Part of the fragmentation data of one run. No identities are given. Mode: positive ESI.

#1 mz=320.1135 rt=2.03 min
ions = [(70.0334,61),(86.0652,49),(97.0110,45),(118.0407,107),(120.0546,71),(130.0407,201),(132.0557,103),(142.0422,46),(144.0563,117),(146.0371,556),(158.0603,58),(159.0698,315),(160.0738,60),(162.0700,76),(169.0550,42),(170.0382,78),(173.0732,60),(188.0515,999),(189.0547,111),(205.0786,95),(211.0684,60),(274.1032,44)]

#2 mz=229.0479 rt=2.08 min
ions = [(80.0193,49),(82.0342,36),(108.0172,231),(125.0461,142),(130.9920,22),(131.9880,27),(138.0155,21),(140.0294,52),(158.0050,442),(159.0074,27),(181.0776,27),(183.0417,23),(184.0218,61),(186.0401,45),(212.0204,999),(213.0222,78),(214.0168,50),(229.0481,101)]

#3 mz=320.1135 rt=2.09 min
ions = [(118.0401,87),(120.0547,36),(130.0401,170),(132.0562,107),(143.0237,30),(144.0582,131),(145.0397,38),(146.0369,435),(147.0389,67),(158.0623,107),(159.0693,438),(160.0720,35),(169.0555,62),(170.0446,42),(171.0722,43),(173.0698,42),(183.0693,35),(188.0509,999),(189.0536,46),(205.0807,71),(257.0728,31),(274.1049,49)]

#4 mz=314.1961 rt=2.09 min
ions = [(84.0510,413),(86.0661,175),(96.0516,183),(98.0686,326),(126.0662,392),(128.0450,184),(142.0630,480),(182.0755,228),(196.0927,258),(201.1056,818),(210.0737,999),(211.0779,228),(212.0877,203),(224.0905,482),(225.0928,181),(226.0696,241),(227.0681,180),(227.1019,406),(238.0701,271),(252.0874,377),(255.1007,182),(268.0858,192)]

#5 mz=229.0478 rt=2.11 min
ions = [(82.0345,42),(86.9616,24),(108.0173,213),(110.0429,21),(125.0463,172),(130.9930,35),(138.0139,34),(139.0204,29),(140.0293,33),(153.0779,34),(156.0251,22),(158.0048,393),(159.0085,22),(166.0105,24),(181.0771,64),(183.0401,36),(184.0199,27),(186.0391,60),(212.0204,999),(213.0231,74),(214.0211,33),(229.0489,78)]

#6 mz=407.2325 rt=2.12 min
ions = [(86.0660,125),(128.0827,68),(164.0853,359),(165.0883,74),(168.0813,92),(194.0982,99),(196.1148,260),(200.1082,76),(210.0957,118),(212.1108,382),(230.1227,999),(231.1259,110),(245.1695,87),(258.1190,57),(277.1763,78),(323.1859,782),(324.1886,133),(325.2002,76),(353.1968,189),(371.2079,349),(372.2072,58),(389.2191,83)]

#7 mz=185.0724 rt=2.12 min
ions = [(84.0504,34),(85.0099,480),(96.0541,37),(97.0115,73),(97.9400,126),(98.9508,33),(100.9036,52),(118.9173,33),(120.0538,54),(126.0110,38),(131.9519,45),(138.0738,43),(139.0630,999),(140.0657,36),(140.0883,33),(181.0314,35)]

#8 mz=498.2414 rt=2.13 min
ions = [(84.0510,310),(126.0666,708),(127.0699,56),(198.0734,108),(221.1120,160),(229.1171,53),(244.0814,515),(245.0852,80),(267.1205,64),(274.0959,229),(275.0979,58),(275.1249,175),(287.1292,85),(336.1821,118),(346.1678,108),(368.1867,204),(408.1874,54),(414.1965,999),(415.1993,271),(426.1950,133),(444.2076,424),(445.2112,102)]

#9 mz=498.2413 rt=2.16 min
ions = [(84.0506,305),(126.0661,735),(127.0694,73),(162.0690,70),(174.0724,71),(198.0726,127),(221.1118,150),(229.1173,63),(244.0816,564),(245.0862,87),(274.0952,246),(275.1263,199),(287.1245,74),(336.1813,117),(346.1662,113),(367.1562,75),(368.1888,205),(414.1953,999),(415.1998,297),(426.1963,142),(444.2067,408),(445.2117,117)]

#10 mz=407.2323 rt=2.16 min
ions = [(86.0666,92),(164.0858,397),(168.0801,71),(194.0987,126),(196.1147,161),(200.1096,49),(210.0952,99),(212.1112,373),(213.1135,72),(230.1225,999),(231.1257,125),(245.1718,100),(258.1191,84),(277.1782,76),(323.1858,839),(324.1888,190),(325.1999,54),(353.1979,152),(354.2022,64),(371.2089,272),(372.2122,53),(389.2221,67)]

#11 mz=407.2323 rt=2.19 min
ions = [(86.0663,133),(96.0167,100),(128.0819,71),(164.0854,454),(165.0888,61),(168.0815,67),(194.0985,151),(196.1143,174),(210.0957,146),(212.1113,486),(213.1119,65),(230.1230,999),(231.1255,93),(245.1698,65),(248.1346,51),(258.1189,78),(277.1785,93),(323.1860,791),(324.1895,126),(353.1980,180),(371.2084,270),(389.2213,72)]

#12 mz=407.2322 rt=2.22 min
ions = [(86.0667,107),(96.0160,78),(164.0863,583),(165.0869,62),(168.0804,70),(194.0995,119),(196.1146,241),(210.0950,109),(212.1114,363),(230.1229,999),(231.1259,108),(245.1692,70),(258.1204,77),(277.1788,109),(323.1855,988),(324.1888,185),(325.1962,52),(353.1983,169),(354.2049,57),(371.2085,283),(372.2119,56),(389.2189,95)]

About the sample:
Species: Amycolatopsis sp. AA4
Mass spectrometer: impact HD
Study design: Amycolatopsis sp. AA4 was grown on ISP2 agar and extracted to profile its metabolites by LC-MS/MS. Culture extracts are run alongside uninoculated medium controls, analysis blanks and pooled QC samples.
Preparation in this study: Culture on ISP2 agar 4 days, extracted with 50% MeOH/water, freeze-dried and resuspended; UltiMate 3000 UPLC, Kinetex 1.7 um C18 column, Bruker Maxis Impact Q-TOF, ESI positive.
Time: 4 days
Genome: CP024894
Strain: AA4
Method: C18 reversed phase, positive ESI, Q-TOF (impact HD)
Extract: 50% methanol in water
Medium: ISP2 agar
Dataset: Amycolatopsis sp AA4 - small dataset
Accession: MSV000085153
